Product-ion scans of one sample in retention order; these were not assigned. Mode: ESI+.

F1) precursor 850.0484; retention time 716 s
main peaks	807.9940; 809.0200; 850.0441
other peaks	140.0710; 189.1256; 236.9551; 405.2980; 507.2686; 543.9672; 546.8235; 675.9716; 766.5603; 790.9656; 805.9662; 807.9071; 808.4855; 823.5851; 847.5817

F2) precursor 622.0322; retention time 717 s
main peaks	619.2924; 619.3643; 620.3762; 622.0299
other peaks	136.0470; 139.0796; 218.0550; 244.9277; 247.0859; 267.9863; 272.2043; 303.8059; 393.9641; 476.0009; 495.9968; 512.6962; 527.3707; 537.6541

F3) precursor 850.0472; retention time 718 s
main peaks	807.9987; 850.0538
other peaks	83.0210; 194.9683; 245.9394; 285.8182; 341.2496; 343.7668; 383.2131; 452.9276; 514.1656; 655.9822; 675.9423; 675.9872; 807.5781; 807.8506; 809.0022; 847.5812

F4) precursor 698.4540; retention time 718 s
main peaks	698.4523
other peaks	78.9045; 81.0352; 87.0441; 203.1312; 232.8012; 233.0486; 334.8859; 465.7099; 559.5200; 573.3604; 646.9310; 650.4773; 661.4427; 675.4552; 675.9430; 695.9717; 696.4771

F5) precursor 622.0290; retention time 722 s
main peaks	619.3646; 622.0284
other peaks	117.0919; 135.1115; 184.8888; 198.9915; 207.0116; 224.1073; 262.8501; 272.9678; 284.8191; 299.3128; 331.9519; 453.7246; 477.9856; 618.4166; 618.4825; 620.3666

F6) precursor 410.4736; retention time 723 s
main peaks	410.4759
other peaks	80.9475; 97.1069; 116.9715; 118.9678; 162.9095; 171.0237; 184.0725; 190.8992; 266.9630; 272.0706; 322.7902; 366.6538; 373.3434; 378.2693; 380.2745; 385.8846; 407.0034

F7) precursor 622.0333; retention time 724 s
main peaks	573.3730; 618.4190; 619.3704; 620.3712; 622.0278
other peaks	117.0922; 158.9520; 180.0782; 224.1735; 331.9746; 415.9695; 452.7331; 480.2716; 500.9081; 540.0121; 618.3415; 618.9206; 619.3223

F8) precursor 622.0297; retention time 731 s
main peaks	619.3506; 620.3917; 622.0300
other peaks	158.9655; 229.9289; 245.9398; 247.9312; 261.1244; 284.8188; 373.8853; 373.9651; 492.6613; 549.6988; 573.3603; 573.6213; 585.3149; 618.4219; 618.8999

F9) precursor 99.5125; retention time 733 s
main peaks	87.9947; 96.7961; 97.0096; 97.5096; 99.5121

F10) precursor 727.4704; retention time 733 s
main peaks	727.4747
other peaks	80.9448; 87.0435; 145.0845; 184.8844; 531.3202; 608.4016; 675.4402; 682.4716; 685.4293; 686.4417; 704.4708; 704.9695; 705.4766; 705.9771; 724.9970; 725.1423; 725.4999

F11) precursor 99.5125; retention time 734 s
main peaks	97.0097; 98.0069
other peaks	87.9996

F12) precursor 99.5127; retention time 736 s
main peaks	88.0036; 97.0090; 97.5100; 98.0066

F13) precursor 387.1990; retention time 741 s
main peaks	385.2519; 387.1978
other peaks	80.9447; 115.9571; 166.8832; 185.8857; 190.9077; 202.0912; 217.1612; 222.0938; 249.9484; 257.8852; 302.8174; 328.8088; 341.1925; 342.7691; 354.1907; 385.2887

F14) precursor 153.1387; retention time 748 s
main peaks	153.1391
other peaks	111.0523

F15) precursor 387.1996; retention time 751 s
main peaks	385.2601; 387.1971
other peaks	80.9469; 117.9807; 130.9705; 149.0206; 218.8509; 244.8448; 269.8688; 284.8079; 314.2216; 339.3379; 341.1946; 347.7858; 352.7407; 379.8393; 384.2177; 385.2216

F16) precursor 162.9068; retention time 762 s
main peaks	162.9054
other peaks	114.9384; 117.9786; 118.9613; 129.9776; 135.0751; 143.9566; 145.9538

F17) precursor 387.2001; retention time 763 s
main peaks	80.9467; 190.9058; 385.2516; 387.1966
other peaks	82.9329; 82.9464; 116.9675; 117.9767; 140.0464; 156.0164; 160.1176; 184.8554; 218.8505; 220.8705; 328.2448; 341.1935; 385.2982; 385.3347

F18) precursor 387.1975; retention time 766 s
main peaks	387.2011
other peaks	155.1814; 162.9108; 171.9924; 208.0461; 217.0667; 220.8661; 240.2317; 260.7922; 270.9497; 316.9460; 340.7789; 341.1968; 342.7758; 344.7595; 380.8310; 385.2526; 385.3664

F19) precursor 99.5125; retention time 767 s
main peaks	88.0049; 89.0015; 97.0090; 98.0064
other peaks	74.9370

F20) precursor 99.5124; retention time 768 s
main peaks	88.0034; 97.0096
other peaks	92.9493; 98.0083

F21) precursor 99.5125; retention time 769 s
main peaks	88.0057; 97.0083; 99.5126
other peaks	97.5095

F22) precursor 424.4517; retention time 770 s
main peaks	424.4495
other peaks	135.0040; 173.1605; 180.8720; 184.0751; 189.0034; 189.9887; 194.9970; 200.1981; 232.8091; 244.2345; 256.2650; 256.9621; 272.2714; 280.9616; 320.8638; 330.1685; 391.2750

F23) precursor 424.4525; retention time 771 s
main peaks	424.4510
other peaks	80.9465; 81.0692; 127.0778; 157.0692; 172.1718; 184.8729; 211.1008; 238.9156; 256.2600; 282.8155; 284.8096; 285.8133; 312.7661; 378.8026; 390.1408; 405.3247; 422.3555

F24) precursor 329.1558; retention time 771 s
main peaks	263.8914; 327.3489; 329.1549
other peaks	116.9681; 135.1190; 157.0936; 162.9110; 241.8378; 262.9015; 263.7476; 263.8470; 280.9016; 283.1544; 283.9024; 284.7817; 284.8129; 287.8994; 288.9054

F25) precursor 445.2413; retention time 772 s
main peaks	443.3371; 445.2434
other peaks	82.9445; 90.9765; 107.0463; 184.8963; 246.8890; 278.9496; 313.1484; 325.1917; 385.1788; 386.9806; 390.6938; 396.8493; 399.2390; 400.7250; 417.7731; 442.7418

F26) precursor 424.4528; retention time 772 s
main peaks	424.4515
other peaks	121.0744; 122.1030; 132.9888; 191.1076; 226.9455; 228.0008; 240.8629; 254.8177; 284.2937; 284.8129; 285.9981; 288.9562; 291.1636; 297.1006; 298.3083; 310.8392; 422.3517

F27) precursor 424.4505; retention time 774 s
main peaks	424.4510
other peaks	90.9778; 142.1663; 162.9092; 172.1687; 200.1986; 228.2466; 283.1452; 284.7727; 358.7957; 361.8252; 376.7713; 378.8143; 394.8361; 398.8965; 402.2969; 420.4528; 422.2322

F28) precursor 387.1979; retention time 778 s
main peaks	80.9466; 385.2670; 387.1987
other peaks	82.9416; 90.9758; 111.1137; 126.0285; 134.0681; 144.0057; 165.1549; 190.9041; 216.9215; 220.8718; 251.9092; 269.8755; 353.2883; 385.1507; 385.2262

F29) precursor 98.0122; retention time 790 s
main peaks	88.0056
other peaks	98.0119

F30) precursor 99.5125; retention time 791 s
main peaks	88.0042; 97.0102
other peaks	92.9487; 98.0072

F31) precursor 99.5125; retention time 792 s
main peaks	88.0047; 97.0099
other peaks	79.0005; 83.0858; 87.0096; 98.0097

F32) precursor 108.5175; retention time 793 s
main peaks	98.0128
other peaks	79.0015; 85.0050; 87.0065; 88.0062; 89.9517; 94.1316; 96.0089; 97.0104; 100.0274; 106.9945

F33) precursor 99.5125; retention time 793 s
main peaks	97.0097
other peaks	74.9393; 79.0005; 88.0039; 89.0014; 98.0064

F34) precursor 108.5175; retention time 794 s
main peaks	97.0118; 98.0139; 107.0163
other peaks	88.0025; 93.9604; 97.9476; 100.0141

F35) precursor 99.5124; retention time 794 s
main peaks	88.0044; 97.0094; 98.0066
other peaks	74.9385; 78.9963; 89.0009; 93.0055

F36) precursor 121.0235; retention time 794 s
main peaks	78.9318; 109.0132; 114.9807; 116.9725; 118.0218
other peaks	96.9398; 106.0135; 107.0120; 110.0159; 111.0215; 115.9457; 115.9625; 118.9671; 119.0196

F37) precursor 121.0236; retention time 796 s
main peaks	97.0074; 106.0139; 107.0163; 109.0150; 110.0136; 114.9809; 118.0207
other peaks	78.9301; 88.0125; 91.0291; 98.0066; 98.9989; 111.0204; 111.0382; 112.0171; 116.9527; 118.9643; 119.0193

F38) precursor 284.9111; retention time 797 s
main peaks	228.8945; 251.9072; 256.8911; 261.8940; 263.8901; 279.9051
other peaks	188.9208; 194.9552; 195.9631; 210.8802; 224.8832; 230.8607; 230.8997; 240.8776; 250.9486; 253.9022; 258.8860; 280.9062

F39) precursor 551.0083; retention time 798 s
main peaks	115.9656; 133.9723; 526.9933; 527.9886; 536.9989; 539.5035
other peaks	95.0096; 139.9702; 247.9364; 266.9213; 426.9299; 433.7675; 435.9590; 438.3067; 528.0975; 528.9885; 538.9908; 548.7722

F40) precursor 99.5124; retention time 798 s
main peaks	97.0097
other peaks	79.0031; 82.9478; 87.0052; 87.9117; 88.0041; 95.0087; 96.0094; 98.0089

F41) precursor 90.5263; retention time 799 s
main peaks	87.0034; 88.0046; 88.0223
other peaks	79.0185; 83.9980; 88.1233

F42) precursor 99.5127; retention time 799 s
main peaks	87.0039; 88.0052; 97.0091
other peaks	74.9388; 77.9392; 79.0174; 91.0127; 95.9903; 96.0087; 96.9886; 98.0077

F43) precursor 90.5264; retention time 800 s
main peaks	79.0193; 87.0038; 88.0038; 88.0233
other peaks	77.0140; 80.0188; 86.8644; 87.0572

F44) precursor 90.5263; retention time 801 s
main peaks	87.0052; 88.0035; 88.0250
other peaks	78.0005; 82.0149; 89.0021

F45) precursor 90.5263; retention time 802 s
main peaks	79.0188; 87.0042; 88.0047; 88.0231
other peaks	77.0123; 78.9926; 86.0206

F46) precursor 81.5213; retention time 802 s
main peaks	76.5158; 79.0193
other peaks	74.9769

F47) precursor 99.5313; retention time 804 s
main peaks	87.0049; 88.0040; 96.0095; 97.0104; 97.0267
other peaks	79.0195; 88.0220; 88.9997; 90.9459; 92.9483; 96.0367; 98.0065; 98.0225

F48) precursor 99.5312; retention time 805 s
main peaks	87.0044; 88.0038; 88.0243; 96.0108; 97.0099; 97.0311
other peaks	77.9964; 79.0012; 82.9874; 83.0865; 90.9416; 97.8710; 97.9258; 98.0259

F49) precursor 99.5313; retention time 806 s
main peaks	83.0843; 86.0188; 87.0022; 88.0046; 88.0237; 96.0085; 97.0103
other peaks	77.9990; 86.9742; 97.1148; 98.0057

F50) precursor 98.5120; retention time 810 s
main peaks	87.0035; 90.9491; 95.0126; 96.0091; 97.0112

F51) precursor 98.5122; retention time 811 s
main peaks	87.0045; 96.0098
other peaks	95.0085; 96.9222

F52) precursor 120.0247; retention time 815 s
main peaks	99.0072; 107.0287; 108.0152; 110.0166
other peaks	98.0225; 109.0144; 112.9812; 113.9655; 115.0053

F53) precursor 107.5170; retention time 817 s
main peaks	86.0062; 87.0026; 95.0115; 96.0088; 97.0040; 97.9530; 98.0117

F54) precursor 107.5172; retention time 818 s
main peaks	78.9982; 86.0083; 86.9992; 95.0022; 96.0103; 97.9468; 98.0132

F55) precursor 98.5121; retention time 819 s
main peaks	87.0038; 96.0095
other peaks	77.9989; 90.9459; 95.0096

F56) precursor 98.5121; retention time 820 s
main peaks	87.0046; 96.0093
other peaks	77.9969; 86.0052; 95.0124; 97.0102

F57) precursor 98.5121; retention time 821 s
main peaks	87.0045; 96.0096
other peaks	77.9977; 86.0077; 90.9466; 95.0107

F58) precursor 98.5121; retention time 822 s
main peaks	87.0041; 96.0096
other peaks	82.9961; 86.0069; 95.0110; 97.0090

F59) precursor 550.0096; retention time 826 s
main peaks	526.9930; 527.4955
other peaks	115.9593; 133.9702; 247.9333; 517.9943; 525.9971; 526.5007; 527.9897; 528.4975; 538.4984

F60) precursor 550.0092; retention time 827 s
main peaks	115.9590; 526.9945
other peaks	133.9708; 185.9471; 245.9372; 250.9121; 321.9282; 525.9945; 526.4958; 527.4934; 538.5074; 539.0018

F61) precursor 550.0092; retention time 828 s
main peaks	115.9586; 526.9942; 527.4914
other peaks	113.9644; 133.9705; 247.9338; 454.9304; 525.9866; 526.4967; 526.9327; 527.9865; 528.5021; 528.9952; 537.0045; 538.5044

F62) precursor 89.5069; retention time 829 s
main peaks	87.0042
other peaks	86.0061

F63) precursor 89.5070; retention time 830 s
main peaks	87.0040
other peaks	86.0062

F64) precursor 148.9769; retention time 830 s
main peaks	113.9627; 114.9707; 122.9679; 124.9699; 126.9738; 130.0881; 130.9659; 131.9761; 132.0056; 133.9796; 140.9553; 141.9531; 144.9852; 145.9706; 146.9574
other peaks	90.9468; 142.9624

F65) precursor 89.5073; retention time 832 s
main peaks	87.0040
other peaks	86.0063

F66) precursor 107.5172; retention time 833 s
main peaks	86.0059; 87.0038; 95.0097; 96.0123
other peaks	76.9975; 99.0093; 103.9649

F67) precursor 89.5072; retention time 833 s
main peaks	87.0045

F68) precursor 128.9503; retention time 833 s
main peaks	114.9717; 128.9492
other peaks	90.9489; 97.0165; 105.0152; 106.0116; 106.0297; 107.0304; 107.9712; 113.9682; 116.9510; 116.9996; 117.9853; 118.9475; 118.9694; 119.0094; 125.9392

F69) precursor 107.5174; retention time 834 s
main peaks	86.0058; 89.9394; 93.0202; 95.0117; 96.0074; 96.0345; 97.0028; 103.9453; 106.0092
other peaks	104.0343

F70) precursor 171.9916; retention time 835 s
main peaks	89.9359; 130.9667; 132.0001; 148.0176; 148.9762; 149.9413; 150.0172
other peaks	86.0168; 88.0140; 130.0046; 130.1135; 139.9134; 141.9651; 148.9455; 149.9641; 149.9859; 155.9719; 167.9562

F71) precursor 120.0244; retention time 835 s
main peaks	108.0147
other peaks	112.9809; 113.9637; 117.0173

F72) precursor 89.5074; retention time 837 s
main peaks	87.0045
other peaks	77.9996; 86.0069

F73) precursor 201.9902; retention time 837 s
main peaks	160.9635; 178.9744
other peaks	114.9705; 116.9729; 128.9499; 134.9848; 150.9814; 158.9616; 159.9634; 176.9737; 177.9766

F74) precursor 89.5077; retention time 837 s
main peaks	87.0039
other peaks	86.0065

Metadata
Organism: Mus musculus
Mass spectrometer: Bruker impact HD (Q-TOF)
Run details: time: embryonic day 17.5; material: urine
Title: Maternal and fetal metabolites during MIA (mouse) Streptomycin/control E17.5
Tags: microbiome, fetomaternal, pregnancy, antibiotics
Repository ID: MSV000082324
